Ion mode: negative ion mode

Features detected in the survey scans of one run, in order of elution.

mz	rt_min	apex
174.877	18.60	1.9e1
178.978	18.60	1.3e1
274.853	18.60	7.1e0
210.945	18.60	6.1e0
245.803	18.60	5.1e0
506.714	18.60	3.0e0
218.860	18.60	1.7e1
296.845	18.60	3.0e0
172.872	18.61	4.1e0
270.864	18.61	4.1e0
118.987	18.62	5.5e0
100.958	18.62	5.1e0
250.833	18.63	5.9e0
186.883	18.63	4.1e0
147.938	18.63	2.2e0
568.709	18.63	2.0e0
186.878	18.65	7.1e0
161.887	18.65	7.1e0
714.627	18.65	2.0e0
105.935	18.65	8.1e0
190.926	18.66	3.1e1
136.911	18.66	6.1e0
489.701	18.66	3.0e0
152.900	18.68	1.7e1
248.842	18.69	2.0e0
217.856	18.70	2.5e1
146.939	18.70	2.3e1
159.889	18.70	9.3e0
146.893	18.70	8.1e0
422.783	18.70	4.4e0
114.944	18.70	3.0e0
334.788	18.71	7.1e0
429.759	18.71	3.0e0
454.770	18.71	4.1e0
263.865	18.72	2.0e1
145.930	18.72	1.3e1
115.924	18.72	5.1e0
162.893	18.73	1.5e1
411.740	18.73	3.0e0
129.878	18.74	6.1e0
424.767	18.74	6.1e0
178.973	18.75	1.4e1
229.019	18.75	1.0e1
172.859	18.75	8.1e0
150.912	18.75	5.8e0
440.816	18.75	5.1e0
416.808	18.75	4.1e0
262.846	18.76	1.6e1
183.017	18.76	1.9e1
152.893	18.76	1.7e1
178.860	18.77	3.0e0
174.876	18.78	1.1e1
326.826	18.78	4.1e0
344.851	18.78	4.1e0
114.946	18.78	4.1e0
759.565	18.78	2.0e0
159.895	18.82	1.3e1
336.839	18.82	7.6e0
395.793	18.82	6.1e0
194.901	18.83	4.1e0
186.870	18.83	4.1e0
188.931	18.83	3.0e0
160.887	18.85	1.0e1
183.014	18.87	1.8e1
162.980	18.87	1.6e1
234.906	18.87	5.1e0
130.892	18.87	4.1e0
173.867	18.87	1.8e1
145.929	18.87	9.7e0
161.901	18.87	5.5e0
129.887	18.87	5.1e0
161.932	18.87	2.0e0
116.927	18.88	1.5e1
117.938	18.88	4.1e0
103.920	18.89	1.2e1
300.872	18.89	3.0e0
542.697	18.89	3.0e0
218.864	18.90	1.0e1
104.928	18.90	5.1e0
150.920	18.90	5.1e0
583.725	18.90	3.0e0
568.697	18.90	2.1e0
173.870	18.91	1.9e1
162.887	18.91	1.3e1
317.789	18.91	3.0e0
206.975	18.92	1.9e1
262.852	18.92	1.4e1
178.975	18.92	1.2e1
190.924	18.93	2.6e1
263.870	18.93	1.2e1
206.841	18.93	4.1e0
136.863	18.93	3.0e0
118.988	18.94	1.6e1
440.839	18.94	3.0e0
335.790	18.94	3.0e0
144.897	18.96	7.1e0
159.897	18.97	8.1e0
186.860	18.97	4.1e0
440.800	18.98	4.1e0
132.862	18.98	4.1e0
469.774	18.98	1.0e1
362.781	18.98	4.1e0
105.934	18.99	6.9e0
177.913	18.99	2.0e0
268.864	19.00	2.0e0
134.987	19.02	1.0e1
130.897	19.02	2.0e0
174.876	19.04	9.6e0
150.920	19.04	5.1e0
303.871	19.04	2.0e0
104.930	19.07	4.1e0
144.890	19.07	3.0e0
116.927	19.09	1.7e1
235.923	19.09	5.1e0
103.918	19.09	1.0e1
160.895	19.09	9.6e0
138.904	19.09	3.0e0
159.887	19.10	5.6e0
145.877	19.10	5.1e0
143.889	19.10	3.0e0
173.872	19.11	1.9e1
152.905	19.11	6.2e0
307.852	19.12	9.1e0
132.865	19.12	8.1e0
134.864	19.12	6.1e0
188.895	19.12	3.0e0
206.970	19.14	1.7e1
178.832	19.14	3.0e0
134.985	19.15	1.1e1
185.889	19.15	3.0e0
420.781	19.16	3.0e0
147.884	19.17	4.1e0
125.871	19.17	3.0e0
570.706	19.18	2.0e0
339.813	19.19	3.0e0
103.944	19.20	3.0e0
190.926	19.20	2.2e1
134.988	19.20	1.1e1
171.876	19.20	3.0e0
174.879	19.21	9.9e0
172.879	19.21	4.1e0
136.865	19.21	3.0e0
129.879	19.22	6.1e0
178.843	19.22	5.1e0
115.921	19.22	4.1e0
104.933	19.22	3.0e0
103.944	19.23	3.0e0
161.890	19.25	5.1e0
146.894	19.25	3.5e0
118.936	19.25	3.0e0
103.922	19.26	1.2e1
138.010	19.26	5.1e0
100.925	19.26	3.0e0
150.911	19.27	7.1e0
103.916	19.28	9.4e0
105.935	19.28	6.1e0
145.926	19.29	1.8e1
162.982	19.29	1.4e1
126.881	19.29	5.1e0
125.875	19.30	5.1e0
159.887	19.31	8.1e0
183.015	19.32	1.9e1
174.878	19.32	1.1e1
316.856	19.32	3.0e0
128.928	19.34	7.1e0
175.876	19.34	2.0e0
129.879	19.35	3.0e0
162.978	19.37	1.4e1
118.988	19.37	8.1e0
362.832	19.37	2.0e0
145.930	19.38	1.1e1
235.920	19.38	3.0e0
153.906	19.39	2.0e0
100.951	19.41	6.1e0
127.872	19.42	6.1e0
114.950	19.42	4.1e0
